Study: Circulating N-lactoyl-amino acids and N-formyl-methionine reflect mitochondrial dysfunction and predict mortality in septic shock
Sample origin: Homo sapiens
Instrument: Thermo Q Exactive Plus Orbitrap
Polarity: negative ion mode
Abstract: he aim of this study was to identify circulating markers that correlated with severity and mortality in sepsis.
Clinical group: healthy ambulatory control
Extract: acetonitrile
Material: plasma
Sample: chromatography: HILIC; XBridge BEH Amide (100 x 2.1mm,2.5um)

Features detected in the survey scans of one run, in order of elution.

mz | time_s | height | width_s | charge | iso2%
174.955 | 387 | 4.4e4 | 8 | - | -
171.041 | 387 | 4.2e4 | 8 | - | -
325.114 | 387 | 4.1e4 | 5 | - | -
359.046 | 387 | 3.8e4 | 5 | - | -
540.913 | 387 | 3.6e4 | 6 | - | -
384.951 | 387 | 3.5e4 | 8 | - | -
458.910 | 387 | 3.5e4 | 6 | - | -
368.920 | 387 | 3.2e4 | 11 | - | -
638.947 | 387 | 3.1e4 | 5 | - | -
239.040 | 387 | 3.0e4 | 8 | - | -
126.020 | 387 | 2.7e4 | 17 | - | -
411.991 | 387 | 2.7e4 | 6 | - | -
135.971 | 387 | 2.3e4 | 14 | - | -
286.917 | 387 | 2.3e4 | 6 | - | -
416.145 | 388 | 4.6e5 | 8 | - | -
96.960 | 388 | 3.4e5 | 5 | - | -
105.038 | 388 | 3.0e5 | 20 | - | -
285.990 | 388 | 1.1e5 | 13 | - | -
335.139 | 388 | 8.9e4 | 12 | - | -
90.019 | 388 | 8.8e4 | 25 | - | -
262.955 | 388 | 8.4e4 | 15 | - | -
173.958 | 388 | 6.6e4 | 8 | - | -
146.966 | 388 | 6.5e4 | 8 | - | -
415.142 | 388 | 6.1e4 | 9 | - | -
344.959 | 388 | 5.0e4 | 11 | - | -
101.981 | 388 | 4.9e4 | 6 | - | -
94.030 | 388 | 4.3e4 | 21 | - | -
242.052 | 388 | 4.1e4 | 9 | - | -
426.962 | 388 | 4.0e4 | 6 | - | -
143.991 | 388 | 3.4e4 | 6 | - | -
466.954 | 388 | 3.2e4 | 6 | - | -
257.126 | 388 | 2.6e4 | 5 | - | -
267.080 | 388 | 2.4e4 | 5 | - | -
344.006 | 390 | 2.3e5 | 8 | - | -
318.020 | 390 | 5.4e4 | 9 | - | -
134.047 | 390 | 4.5e4 | 20 | - | -
165.005 | 390 | 4.3e4 | 14 | - | -
102.038 | 390 | 3.4e4 | 21 | - | -
365.988 | 390 | 3.3e4 | 6 | - | -
248.072 | 390 | 2.8e4 | 8 | - | -
